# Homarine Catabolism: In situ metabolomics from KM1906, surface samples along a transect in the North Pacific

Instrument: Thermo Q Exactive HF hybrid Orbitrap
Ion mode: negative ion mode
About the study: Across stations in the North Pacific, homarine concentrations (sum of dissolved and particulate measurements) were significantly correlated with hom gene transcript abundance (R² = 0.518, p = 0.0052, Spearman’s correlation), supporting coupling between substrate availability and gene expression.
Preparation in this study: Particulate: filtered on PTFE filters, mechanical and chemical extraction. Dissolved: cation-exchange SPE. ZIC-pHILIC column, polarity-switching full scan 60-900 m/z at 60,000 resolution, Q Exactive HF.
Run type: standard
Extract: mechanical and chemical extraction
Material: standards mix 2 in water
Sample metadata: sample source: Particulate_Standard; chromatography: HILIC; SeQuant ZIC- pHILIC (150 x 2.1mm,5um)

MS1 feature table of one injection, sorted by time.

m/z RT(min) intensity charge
134.046 7.01 6.7e4 -
206.163 7.03 7.3e4 -
136.990 7.05 1.3e5 -
128.034 7.06 2.5e5 -
112.998 7.06 8.3e4 -
146.024 7.06 6.6e4 -
105.045 7.06 6.0e4 -
86.032 7.07 1.5e5 -
103.058 7.07 1.2e5 -
269.249 7.07 9.3e4 -
168.049 7.07 8.8e4 -
101.042 7.07 5.4e4 -
94.037 7.09 1.5e5 -
339.904 7.09 8.3e4 -
300.979 7.10 1.8e5 -
238.127 7.12 6.6e4 -
101.004 7.12 5.1e4 -
122.024 7.13 6.8e4 -
227.077 7.15 1.2e5 -
63.961 7.15 5.7e4 -
212.236 7.16 1.2e5 -
107.035 7.18 3.4e5 -
61.017 7.18 2.8e5 -
92.024 7.18 1.3e5 -
65.013 7.18 9.9e4 -
134.035 7.18 9.7e4 -
107.024 7.18 7.7e4 -
175.061 7.18 6.0e4 -
196.902 7.18 5.4e4 -
289.093 7.20 3.0e5 -
165.018 7.20 2.3e5 -
103.028 7.20 1.7e5 -
355.099 7.20 1.0e5 -
137.986 7.20 9.9e4 -
471.943 7.20 8.7e4 -
135.035 7.20 7.3e4 -
585.215 7.21 3.0e5 1
202.071 7.21 2.9e5 -
467.070 7.21 1.8e5 -
544.046 7.21 1.6e5 -
130.040 7.21 7.4e4 -
189.076 7.21 7.3e4 -
156.943 7.23 1.0e5 -
392.029 7.23 7.7e4 -
131.034 7.23 7.1e4 -
88.987 7.23 6.9e4 -
140.968 7.23 6.0e4 -
75.008 7.24 3.5e5 -
208.934 7.24 1.5e5 -
297.153 7.24 8.1e4 -
283.630 7.24 6.2e4 -
124.004 7.24 4.8e4 -
176.989 7.26 1.0e5 -
468.067 7.26 8.3e4 -
87.008 7.26 6.8e4 -
227.073 7.26 6.5e4 -
215.082 7.26 6.2e4 -
142.050 7.27 3.4e5 -
61.001 7.27 2.3e5 -
151.039 7.27 8.2e4 -
192.911 7.27 5.6e4 -
105.935 7.27 5.5e4 -
94.997 7.27 5.2e4 -
234.921 7.29 6.5e4 -
134.046 7.29 4.9e4 -
134.972 7.32 8.7e4 -
234.932 7.32 5.9e4 -
314.086 7.33 1.2e5 -
210.931 7.33 8.8e4 -
560.875 7.36 6.7e4 -
215.009 7.38 5.5e4 -
214.081 7.39 4.2e5 -
372.030 7.41 4.2e5 1
135.035 7.41 6.3e4 -
258.965 7.41 6.1e4 -
91.029 7.42 4.2e5 -
132.056 7.42 3.7e5 -
145.051 7.42 2.9e5 -
92.024 7.42 2.7e5 -
82.040 7.42 2.6e5 -
68.013 7.42 2.4e5 -
82.029 7.42 2.3e5 -
65.013 7.42 2.2e5 -
65.997 7.42 2.0e5 -
120.056 7.42 2.0e5 -
136.051 7.42 1.7e5 -
163.062 7.42 1.5e5 -
105.045 7.42 1.5e5 -
333.859 7.42 1.4e5 -
148.051 7.42 1.4e5 -
81.045 7.42 1.2e5 -
159.066 7.42 9.3e4 -
95.024 7.42 8.3e4 -
156.954 7.42 4.9e4 -
72.008 7.44 5.5e4 -
140.918 7.46 3.1e5 -
169.849 7.46 1.5e5 -
167.851 7.46 1.2e5 -
222.764 7.46 6.7e4 -
188.939 7.46 5.6e4 -
302.683 7.46 5.6e4 -
142.916 7.47 3.7e5 -
255.881 7.47 1.5e5 -
410.836 7.47 1.4e5 -
303.681 7.47 1.4e5 -
162.959 7.47 7.8e4 -
201.113 7.47 6.7e4 -
304.680 7.47 6.3e4 -
201.076 7.47 5.3e4 -
334.856 7.49 7.7e4 -
305.679 7.49 7.1e4 -
284.980 7.49 6.4e4 -
182.824 7.49 6.3e4 -
171.847 7.49 5.9e4 -
314.849 7.49 5.2e4 -
301.683 7.50 1.4e5 -
408.838 7.50 1.1e5 -
256.879 7.50 1.0e5 -
253.883 7.52 1.3e5 -
130.040 7.55 9.7e4 -
131.035 7.55 9.1e4 -
269.249 7.55 6.6e4 -
219.175 7.55 5.9e4 -
311.901 7.55 5.8e4 -
348.998 7.56 2.9e5 -
135.035 7.56 5.8e4 -
347.000 7.58 2.1e5 -
298.914 7.58 6.9e4 -
171.102 7.58 6.5e4 -
297.153 7.58 6.4e4 -
137.986 7.58 6.0e4 -
351.056 7.59 9.9e4 -
188.938 7.59 8.0e4 -
61.036 7.59 6.4e4 -
269.079 7.61 6.9e4 -
224.763 7.61 5.0e4 -
185.154 7.61 4.7e4 -
233.924 7.62 7.8e4 -
268.070 7.62 6.6e4 -
329.048 7.64 1.1e5 -
93.018 7.64 7.1e4 -
109.040 7.65 4.3e5 -
132.056 7.65 2.9e5 -
289.056 7.65 2.6e5 -
145.051 7.65 2.1e5 -
82.029 7.65 1.6e5 -
123.055 7.65 1.2e5 -
111.055 7.65 9.9e4 -
111.019 7.65 6.3e4 -
449.025 7.65 5.5e4 -
234.921 7.67 6.1e4 -
157.086 7.67 6.0e4 -
535.154 7.68 8.7e4 -
330.069 7.68 8.1e4 -
61.001 7.70 2.9e5 -
97.065 7.70 1.0e5 -
143.070 7.70 6.5e4 -
286.912 7.70 6.0e4 -
216.030 7.70 5.7e4 -
124.001 7.70 5.5e4 -
63.961 7.71 6.2e4 -
161.045 7.73 7.4e4 -
122.975 7.73 6.8e4 -
88.039 7.73 4.7e4 -
61.001 7.76 2.0e5 -
134.035 7.76 1.4e5 -
81.045 7.76 1.0e5 -
112.998 7.76 6.9e4 -
61.017 7.77 2.4e5 -
141.055 7.77 1.3e5 -
428.085 7.77 1.1e5 -
212.235 7.77 9.9e4 -
174.961 7.77 6.7e4 -
125.035 7.77 5.9e4 -
406.104 7.79 1.7e5 -
212.131 7.79 1.3e5 -
313.985 7.79 5.7e4 -
299.035 7.80 2.6e5 -
185.045 7.80 1.7e5 -
227.074 7.80 1.0e5 -
467.943 7.80 7.2e4 -
171.102 7.80 5.4e4 -
215.082 7.80 5.4e4 -
91.029 7.82 3.2e5 -
94.048 7.82 2.6e5 -
150.066 7.82 1.4e5 -
131.035 7.82 1.1e5 -
114.018 7.82 9.0e4 -
188.092 7.82 8.9e4 -
143.070 7.82 5.7e4 -
283.630 7.82 5.3e4 -
139.021 7.83 1.1e5 -
276.066 7.83 8.9e4 -
151.039 7.83 5.8e4 -
339.028 7.83 4.9e4 -
390.966 7.85 9.4e4 -
88.987 7.85 5.9e4 -
124.002 7.85 5.5e4 -
117.018 7.86 2.4e5 -
178.015 7.86 1.6e5 -
